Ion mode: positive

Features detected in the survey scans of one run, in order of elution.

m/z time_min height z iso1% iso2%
597.628 17.52 7.3e1 - - -
523.502 17.52 7.2e1 - - -
528.530 17.52 6.0e1 - - -
533.467 17.52 5.8e1 - - -
745.583 17.52 2.7e1 - - -
506.465 17.53 7.9e1 - - -
558.505 17.53 7.4e1 - - -
521.482 17.54 5.4e1 - - -
625.649 17.55 7.2e1 - - -
642.593 17.55 8.4e1 - - -
628.579 17.56 8.8e1 - - -
658.617 17.56 8.5e1 - - -
532.494 17.56 8.0e1 - - -
535.491 17.56 5.7e1 - - -
575.489 17.56 4.8e1 - - -
691.674 17.56 3.7e1 - - -
486.492 17.56 3.4e1 - - -
563.523 17.57 7.7e1 - - -
666.649 17.57 5.6e1 - - -
694.702 17.57 4.5e1 - - -
514.515 17.57 4.4e1 - - -
712.673 17.57 4.1e1 - - -
555.554 17.58 7.3e1 - - -
605.877 17.59 4.8e1 - - -
644.605 17.60 8.8e1 - - -
146.987 17.60 6.0e1 - - -
129.994 17.60 3.3e1 - - -
146.982 17.61 6.6e1 - - -
585.568 17.61 4.5e1 - - -
678.659 17.64 6.3e1 - - -
670.625 17.64 6.0e1 - - -
685.443 17.64 5.8e1 - - -
1077.250 17.64 5.4e1 - - -
496.485 17.66 6.0e1 - - -
975.806 17.66 5.9e1 - - -
294.931 17.66 3.7e1 - - -
579.563 17.67 7.4e1 - - -
658.623 17.68 8.3e1 - - -
1078.259 17.68 4.5e1 - - -
682.597 17.68 3.4e1 - - -
741.863 17.69 8.4e1 - - -
656.604 17.69 6.3e1 - - -
1142.806 17.69 3.3e1 - - -
1074.747 17.70 6.3e1 - - -
684.639 17.70 5.9e1 - - -
1079.253 17.70 5.2e1 - - -
663.651 17.71 6.0e1 - - -
605.587 17.72 8.0e1 - - -
146.984 17.73 4.3e1 - - -
676.663 17.74 7.7e1 - - -
637.655 17.74 7.3e1 - - -
631.575 17.74 6.1e1 - - -
482.470 17.74 4.6e1 - - -
129.988 17.74 3.1e1 - - -
628.566 17.75 7.9e1 - - -
922.795 17.75 3.4e1 - - -
609.609 17.76 8.3e1 - - -
553.550 17.77 7.2e1 - - -
498.509 17.77 7.3e1 - - -
497.479 17.77 3.9e1 - - -
406.800 17.83 7.3e1 - - -
138.993 17.83 4.0e1 - - -
597.668 17.84 4.4e1 - - -
246.865 17.86 8.4e1 - - -
241.886 17.86 5.5e1 - - -
281.378 17.86 2.0e1 - - -
330.868 17.86 1.7e1 - - -
109.021 17.87 4.6e1 - - -
114.975 17.87 4.5e1 - - -
201.000 17.88 6.6e1 - - -
112.964 17.89 3.7e1 - - -
125.973 17.89 3.1e1 - - -
439.807 17.90 2.6e1 - - -
202.001 17.91 2.6e1 - - -
139.965 17.92 8.8e1 - - -
492.779 17.92 4.8e1 - - -
156.974 17.93 8.9e1 - - -
127.458 17.93 2.9e1 - - -
241.881 17.94 2.8e1 - - -
379.864 17.94 3.8e1 - - -
269.903 17.95 6.3e1 - - -
310.853 17.95 5.8e1 - - -
109.024 17.95 4.1e1 - - -
165.980 17.96 2.1e1 - - -
403.836 17.96 1.9e1 - - -
421.292 17.96 1.2e1 - - -
173.952 17.97 6.0e1 - - -
386.312 17.97 1.9e1 - - -
223.917 17.98 7.1e1 - - -
442.272 17.98 2.0e1 - - -
507.796 17.98 1.6e1 - - -
484.787 17.99 5.1e1 - - -
249.393 17.99 4.2e1 - - -
307.877 17.99 2.0e1 - - -
180.992 17.99 3.1e1 - - -
133.980 17.99 2.6e1 - - -
384.851 17.99 1.8e1 - - -
583.717 18.00 3.6e1 - - -
165.452 18.01 8.7e1 - - -
287.893 18.01 7.2e1 - - -
127.463 18.01 1.3e1 - - -
223.912 18.02 6.9e1 - - -
143.963 18.02 4.4e1 - - -
146.976 18.02 3.2e1 - - -
539.742 18.02 2.7e1 - - -
151.950 18.02 1.7e1 - - -
140.960 18.04 2.3e1 - - -
142.968 18.04 7.8e1 - - -
577.716 18.04 1.6e1 - - -
210.932 18.05 7.2e1 - - -
100.511 18.05 2.7e1 - - -
413.798 18.05 1.7e1 - - -
112.522 18.05 1.1e1 - - -
259.893 18.06 2.4e1 - - -
293.837 18.07 2.7e1 - - -
112.963 18.07 2.2e1 - - -
112.015 18.09 4.8e1 - - -
111.976 18.10 5.7e1 - - -
109.020 18.10 1.6e1 - - -
287.892 18.12 6.8e1 - - -
184.984 18.12 5.4e1 - - -
115.966 18.13 2.3e1 - - -
568.693 18.13 9.1e0 - - -
258.888 18.14 8.0e1 - - -
173.950 18.15 2.2e1 - - -
310.854 18.16 5.2e1 - - -
139.969 18.17 6.7e1 - - -
172.958 18.17 1.6e1 - - -
500.779 18.18 1.4e1 - - -
155.994 18.18 1.2e1 - - -
149.958 18.19 4.7e1 - - -
100.007 18.19 6.1e0 - - -
258.892 18.20 7.5e1 - - -
165.453 18.20 4.6e1 - - -
102.023 18.20 8.1e0 - - -
143.965 18.21 3.8e1 - - -
388.830 18.21 1.0e1 - - -
114.969 18.21 3.4e1 - - -
131.971 18.21 1.6e1 - - -
210.924 18.23 4.1e1 - - -
171.991 18.24 4.0e1 - - -
160.985 18.24 6.1e0 - - -
156.985 18.26 1.5e1 - - -
112.960 18.26 1.4e1 - - -
338.847 18.27 6.1e1 - - -
147.061 18.27 5.1e0 - - -
126.973 18.28 1.9e1 - - -
137.966 18.28 7.1e0 - - -
143.960 18.29 4.7e1 - - -
117.931 18.30 2.0e1 - - -
101.046 18.31 1.0e1 - - -
114.964 18.32 2.8e1 - - -
470.809 18.32 3.0e0 - - -
237.934 18.33 4.1e0 - - -
165.975 18.34 6.0e0 - - -
172.999 18.34 5.1e0 - - -
406.800 18.35 5.1e0 - - -
305.842 18.36 9.1e0 - - -
105.969 18.36 8.1e0 - - -
111.028 18.37 4.0e1 - - -
258.888 18.37 5.0e1 - - -
144.979 18.38 2.3e1 - - -
339.833 18.38 9.0e0 - - -
112.023 18.38 6.0e0 - - -
375.789 18.39 3.0e0 - - -
455.815 18.40 1.0e1 - - -
140.978 18.41 1.4e1 - - -
125.960 18.41 6.1e0 - - -
149.963 18.42 2.9e1 - - -
140.955 18.43 1.0e1 - - -
100.502 18.44 5.4e0 - - -
409.755 18.44 3.0e0 - - -
110.024 18.45 1.6e1 - - -
290.908 18.45 4.1e0 - - -
165.457 18.48 2.1e1 - - -
144.955 18.48 1.0e1 - - -
111.028 18.49 3.5e1 - - -
508.747 18.51 3.0e0 - - -
149.958 18.52 2.1e1 - - -
186.963 18.53 8.0e1 - - -
263.864 18.53 2.2e1 - - -
140.992 18.53 1.8e1 - - -
135.939 18.53 1.7e1 - - -
142.965 18.54 5.0e1 - - -
211.929 18.54 1.0e1 - - -
308.851 18.54 5.1e0 - - -
145.925 18.54 1.9e1 - - -
237.957 18.55 4.1e0 - - -
158.017 18.56 1.6e1 - - -
153.953 18.58 1.5e1 - - -
293.877 18.58 9.1e0 - - -
170.925 18.58 4.1e0 - - -
195.909 18.59 1.3e1 - - -
420.813 18.59 5.1e0 - - -
139.021 18.59 1.5e1 - - -
128.959 18.60 2.9e1 - - -
100.932 18.61 8.6e0 - - -
103.957 18.62 7.1e0 - - -
113.968 18.63 7.4e1 - - -
234.944 18.63 3.0e1 - - -
143.964 18.64 5.7e1 - - -
338.848 18.65 3.5e1 - - -
100.507 18.65 5.1e0 - - -
149.959 18.66 1.6e1 - - -
110.024 18.66 6.1e0 - - -
126.971 18.67 4.7e0 - - -
223.916 18.67 3.0e0 - - -
116.963 18.68 7.1e0 - - -
193.932 18.70 3.9e1 - - -
118.946 18.71 7.2e1 - - -
340.842 18.73 6.1e0 - - -
165.437 18.73 6.1e0 - - -
161.964 18.73 5.1e0 - - -
212.911 18.73 3.0e0 - - -
186.962 18.74 6.5e1 - - -
126.969 18.74 6.1e0 - - -
135.950 18.75 4.7e1 - - -
182.990 18.75 4.1e1 - - -
153.942 18.75 1.1e1 - - -
139.968 18.76 3.9e1 - - -
193.922 18.76 3.7e1 - - -
149.956 18.76 1.8e1 - - -
159.967 18.76 2.5e1 - - -
128.955 18.77 3.3e1 - - -
106.992 18.79 6.1e0 - - -
115.975 18.79 4.1e0 - - -
408.816 18.82 9.1e0 - - -
130.017 18.82 8.4e0 - - -
336.909 18.82 7.1e0 - - -
136.966 18.84 7.1e0 - - -
191.924 18.84 5.1e0 - - -
143.959 18.86 4.9e1 - - -
142.968 18.86 3.5e1 - - -
154.954 18.86 1.0e1 - - -
100.929 18.86 1.0e1 - - -
208.926 18.87 6.1e0 - - -
118.946 18.88 7.7e1 - - -
107.965 18.88 1.1e1 - - -
131.932 18.88 4.1e0 - - -
103.960 18.88 2.0e0 - - -
101.046 18.89 1.2e1 - - -
102.007 18.89 5.1e0 - - -
287.864 18.90 8.4e0 - - -
163.947 18.92 2.4e1 - - -
107.946 18.92 1.3e1 - - -
133.954 18.92 7.5e0 - - -
141.000 18.93 9.2e0 - - -
136.954 18.93 8.1e0 - - -
116.972 18.93 2.0e0 - - -
154.963 18.94 1.2e1 - - -
126.970 18.94 3.0e0 - - -
287.870 18.95 1.3e1 - - -
135.948 18.97 4.7e1 - - -
142.967 18.97 3.6e1 - - -
101.039 18.97 7.1e0 - - -
258.895 18.98 1.6e1 - - -
131.975 18.98 6.1e0 - - -
503.195 18.98 2.0e0 - - -
113.968 18.98 3.9e1 - - -
145.943 18.99 5.7e1 - - -
139.014 18.99 8.1e0 - - -
184.990 19.00 2.5e1 - - -
179.071 19.00 1.0e1 - - -
143.958 19.01 4.5e1 - - -
153.942 19.03 8.5e0 - - -
414.749 19.04 1.4e1 - - -
145.006 19.04 4.1e0 - - -
156.022 19.04 2.0e0 - - -
161.942 19.05 3.1e0 - - -
420.762 19.05 3.0e0 - - -
141.859 19.05 3.0e0 - - -
213.960 19.07 3.0e0 - - -
151.959 19.08 1.4e1 - - -
114.983 19.09 1.0e1 - - -
105.954 19.09 4.1e0 - - -
163.948 19.09 3.1e1 - - -
125.959 19.09 5.7e0 - - -
151.089 19.09 2.0e0 - - -
100.941 19.10 1.3e1 - - -
303.887 19.10 1.0e1 - - -
187.907 19.10 6.8e0 - - -
156.962 19.12 1.1e1 - - -
116.962 19.12 4.8e0 - - -
456.774 19.12 3.0e0 - - -
164.982 19.12 2.0e0 - - -
474.797 19.12 2.0e0 - - -
113.967 19.13 4.3e1 - - -
128.953 19.13 2.3e1 - - -
241.886 19.13 1.0e1 - - -
172.991 19.14 3.0e0 - - -
111.968 19.14 3.0e0 - - -
521.738 19.14 2.0e0 - - -
100.929 19.15 9.1e0 - - -
494.782 19.15 3.0e0 - - -
146.943 19.16 3.8e1 - - -
127.035 19.16 2.0e0 - - -
521.738 19.16 2.0e0 - - -
187.983 19.17 5.1e0 - - -
161.962 19.17 3.0e0 - - -
128.943 19.18 1.6e1 - - -
118.945 19.20 6.9e1 - - -
117.935 19.20 2.8e1 - - -
113.961 19.20 2.5e1 - - -
203.913 19.20 2.0e0 - - -
135.945 19.21 5.3e1 - - -
305.922 19.21 3.0e0 - - -
129.048 19.22 8.1e0 - - -
111.974 19.23 7.1e0 - - -
304.856 19.23 6.1e0 - - -
391.246 19.24 3.0e0 - - -
147.044 19.25 6.1e0 - - -
185.934 19.25 4.1e0 - - -
201.007 19.25 1.0e1 - - -
210.922 19.25 1.0e1 - - -
165.053 19.25 7.1e0 - - -
161.063 19.25 4.1e0 - - -
139.966 19.26 2.3e1 - - -
385.814 19.26 3.0e0 - - -
142.962 19.27 2.2e1 - - -
100.944 19.28 9.1e0 - - -
149.965 19.29 9.1e0 - - -
147.061 19.29 4.1e0 - - -
267.052 19.29 3.0e0 - - -
145.931 19.30 4.4e1 - - -
107.951 19.30 2.1e1 - - -
151.951 19.30 1.1e1 - - -
137.062 19.30 3.0e0 - - -
236.946 19.30 1.6e1 - - -
128.952 19.31 2.8e1 - - -
300.870 19.32 5.1e0 - - -
285.829 19.32 4.1e0 - - -
113.963 19.33 3.5e1 - - -
176.978 19.33 5.2e0 - - -
135.949 19.35 6.3e1 - - -
107.954 19.36 2.4e1 - - -
101.041 19.36 1.1e1 - - -
100.931 19.36 9.1e0 - - -
414.797 19.36 5.1e0 - - -
287.854 19.36 4.1e0 - - -
154.930 19.37 3.0e0 - - -
118.948 19.40 5.3e1 - - -
297.857 19.40 2.3e0 - - -
285.056 19.41 3.0e0 - - -
143.960 19.41 4.7e1 - - -
139.969 19.41 2.3e1 - - -
156.965 19.41 6.1e0 - - -
305.882 19.41 4.2e0 - - -
151.963 19.42 6.1e0 - - -
149.958 19.43 1.1e1 - - -
114.975 19.44 9.0e0 - - -
185.985 19.45 8.1e0 - - -
106.995 19.45 6.1e0 - - -
146.950 19.47 2.7e1 - - -
165.053 19.47 3.0e0 - - -
